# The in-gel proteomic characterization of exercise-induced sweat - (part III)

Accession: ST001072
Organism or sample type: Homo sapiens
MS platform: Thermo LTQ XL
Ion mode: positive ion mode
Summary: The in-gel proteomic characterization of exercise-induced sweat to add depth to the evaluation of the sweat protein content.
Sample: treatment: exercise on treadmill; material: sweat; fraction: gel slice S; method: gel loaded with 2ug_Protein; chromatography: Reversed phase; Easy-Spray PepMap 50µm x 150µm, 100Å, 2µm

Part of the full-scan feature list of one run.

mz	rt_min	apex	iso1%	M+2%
964.662	38.43	7.6e4	-	-
801.094	38.43	5.3e4	99	-
832.185	38.43	3.9e4	61	-
1204.575	38.43	3.3e4	54	-
963.860	38.43	2.7e4	-	-
1017.040	38.43	2.3e4	69	-
1203.908	38.43	2.3e4	57	-
964.061	38.57	5.6e4	50	-
704.872	38.57	4.8e4	-	-
705.122	38.57	3.9e4	-	-
939.493	38.57	2.5e4	125	-
704.621	38.57	2.4e4	27	-
830.394	38.71	7.4e4	-	-
964.861	38.71	4.0e4	-	-
987.874	38.71	3.2e4	-	-
987.273	38.71	2.2e4	-	-
893.798	38.71	1.8e4	-	-
1168.047	38.84	1.7e4	-	-
1154.534	38.84	1.5e4	-	-
910.742	38.98	3.4e4	-	-
910.993	38.98	1.5e4	-	-
760.407	39.09	4.8e6	-	-
782.389	39.09	4.8e5	41	-
762.413	39.09	4.6e5	-	-
629.312	39.09	3.0e5	-	-
798.353	39.09	2.0e5	39	11
784.366	39.09	1.3e5	-	-
804.371	39.09	1.0e5	-	-
612.306	39.09	7.5e4	-	-
546.312	39.09	7.2e4	-	-
814.325	39.09	6.5e4	-	-
742.396	39.09	5.5e4	-	-
433.228	39.09	5.0e4	17	-
806.347	39.09	4.9e4	32	-
820.336	39.09	3.7e4	57	-
813.317	39.09	3.5e4	-	-
728.878	39.09	3.3e4	-	-
836.305	39.09	3.2e4	-	-
826.356	39.09	3.0e4	38	-
415.218	39.09	2.5e4	-	-
825.330	39.09	2.4e4	-	-
397.207	39.09	2.3e4	-	-
858.326	39.09	2.1e4	-	-
631.319	39.09	1.9e4	-	-
760.352	39.20	2.4e4	-	-
831.940	39.31	1.6e6	62	-
831.690	39.31	9.8e5	153	-
827.686	39.31	2.3e5	19	-
827.437	39.31	1.9e5	97	-
1001.534	39.31	1.7e5	114	-
1108.918	39.31	1.4e5	105	-
828.186	39.31	9.9e4	-	-
1058.075	39.31	8.1e4	103	-
827.186	39.31	5.9e4	-	-
772.943	39.31	5.3e4	108	-
944.022	39.31	4.8e4	83	-
758.414	39.31	4.2e4	44	-
554.779	39.31	3.5e4	-	-
1109.101	39.31	3.4e4	-	-
829.486	39.31	3.3e4	-	-
1187.674	39.31	2.7e4	-	-
1204.242	39.31	2.2e4	-	-
707.422	39.31	2.0e4	-	-
823.681	39.31	2.0e4	67	-
845.446	39.31	1.5e4	-	-
848.335	39.31	1.5e4	-	-
835.444	39.43	2.2e6	65	-
835.694	39.43	2.1e6	7	-
835.193	39.43	1.3e6	60	1
1008.541	39.43	2.7e5	108	-
830.939	39.43	2.6e5	75	-
831.189	39.43	2.5e5	-	-
1113.255	39.43	1.6e5	116	-
779.951	39.43	1.3e5	91	-
1065.083	39.43	1.0e5	98	-
1209.599	39.43	8.1e4	53	-
830.690	39.43	7.7e4	-	-
605.302	39.43	7.6e4	81	-
951.028	39.43	7.1e4	133	-
836.492	39.43	6.3e4	97	-
894.007	39.43	5.7e4	103	-
994.507	39.43	5.6e4	-	-
1116.109	39.43	5.5e4	-	-
1108.550	39.43	5.5e4	-	-
1045.562	39.43	5.3e4	-	-
661.845	39.43	4.9e4	-	-
710.864	39.43	4.7e4	-	-
932.478	39.43	4.3e4	-	-
714.431	39.43	3.9e4	51	-
719.358	39.43	3.9e4	-	-
1115.257	39.43	3.2e4	-	-
1201.684	39.43	3.2e4	65	-
833.893	39.43	3.0e4	116	-
465.281	39.43	3.0e4	-	-
1116.612	39.43	3.0e4	-	-
458.187	39.43	2.5e4	-	-
727.996	39.43	2.4e4	-	-
676.376	39.43	2.4e4	-	-
1000.533	39.43	2.4e4	-	-
1314.772	39.43	2.3e4	-	-
841.188	39.43	2.2e4	-	-
995.262	39.43	2.2e4	-	-
823.448	39.43	2.1e4	-	-
596.298	39.43	2.0e4	-	-
744.741	39.43	1.8e4	-	-
379.710	39.43	1.8e4	-	-
840.936	39.43	1.7e4	-	-
725.393	39.43	1.6e4	-	-
826.684	39.43	1.6e4	-	-
849.462	39.56	8.5e4	-	-
849.710	39.56	4.3e4	-	-
1137.285	39.56	2.0e4	-	-
909.742	39.56	1.7e4	-	-
1205.326	39.56	1.7e4	-	-
740.903	39.70	4.0e5	80	-
840.440	39.70	3.6e4	-	-
840.690	39.82	1.8e4	-	-
888.132	39.96	4.1e5	135	-
908.487	39.96	1.7e5	-	-
828.374	39.96	6.8e4	-	-
679.510	39.96	4.9e4	45	-
827.873	39.96	4.0e4	-	-
828.625	39.96	3.8e4	-	-
922.481	39.96	3.8e4	-	-
1037.540	39.96	2.1e4	-	-
987.674	39.96	1.5e4	-	-
837.925	40.09	2.0e5	-	-
837.674	40.09	1.6e5	72	-
838.427	40.09	5.1e4	-	-
833.669	40.09	2.5e4	-	-
658.876	40.09	2.2e4	-	-
878.434	40.09	2.2e4	-	-
779.367	40.09	1.7e4	-	-
1203.574	40.09	1.7e4	-	-
904.227	40.09	1.6e4	-	-
794.909	40.35	3.9e4	-	-
817.428	40.35	2.4e4	-	-
794.658	40.35	1.9e4	147	-
883.463	40.48	2.9e4	-	-
991.304	40.48	1.5e4	-	-
833.189	40.62	6.7e4	-	-
790.405	40.62	1.5e4	-	-
1110.248	40.62	1.5e4	-	-
1114.253	40.75	1.3e5	-	-
870.916	40.75	1.1e5	98	-
1114.588	40.75	8.5e4	-	-
836.942	40.75	5.8e4	-	-
1114.920	40.75	4.5e4	-	-
1109.916	40.75	3.4e4	-	-
1210.582	40.75	3.2e4	91	-
836.994	40.75	2.9e4	-	-
605.791	40.75	2.5e4	66	-
995.490	40.75	2.1e4	-	-
1110.537	40.75	2.0e4	-	-
903.829	40.75	1.9e4	-	-
719.849	40.75	1.6e4	50	-
994.040	40.89	3.2e5	95	-
904.028	40.89	2.8e4	-	-
849.709	40.89	2.6e4	-	-
861.911	41.03	4.1e4	77	-
1032.545	41.57	1.4e5	-	-
1032.880	41.57	1.0e5	-	-
1033.213	41.57	8.1e4	-	-
1079.574	41.57	5.9e4	84	-
872.608	41.57	3.3e4	-	-
1028.207	41.57	3.1e4	-	-
872.809	41.57	2.9e4	-	-
1000.532	41.57	1.8e4	-	-
1090.511	41.57	1.5e4	69	-
743.888	41.71	1.9e4	-	-
871.680	41.85	1.9e5	-	-
871.429	41.85	1.6e5	73	-
871.179	41.85	7.8e4	75	-
1087.576	41.85	4.1e4	62	-
544.291	41.85	1.8e4	-	-
874.964	42.13	7.2e4	-	-
867.682	42.13	1.6e4	-	-
862.919	42.27	5.9e4	82	-
867.931	42.27	1.7e4	-	-
694.346	42.27	1.6e4	-	-
990.193	42.56	1.9e4	-	-
990.525	42.56	1.5e4	-	-
994.865	42.69	4.0e4	-	-
994.197	42.69	3.3e4	60	-
1041.767	42.69	1.9e4	-	-
784.374	42.83	2.7e5	84	-
914.477	42.83	2.1e4	-	-
915.078	42.83	1.4e4	-	-
1210.129	42.96	1.3e5	-	-
808.090	42.96	4.3e4	-	-
908.066	42.96	3.6e4	-	-
907.666	42.96	3.5e4	-	-
808.426	42.96	2.4e4	-	-
1032.876	43.09	4.7e4	22	-
1033.208	43.09	3.6e4	-	-
682.093	43.23	2.7e4	-	-
681.842	43.23	1.6e4	-	-
837.424	43.51	3.3e4	-	-
1131.329	43.51	2.7e4	-	-
901.864	43.65	4.5e5	-	-
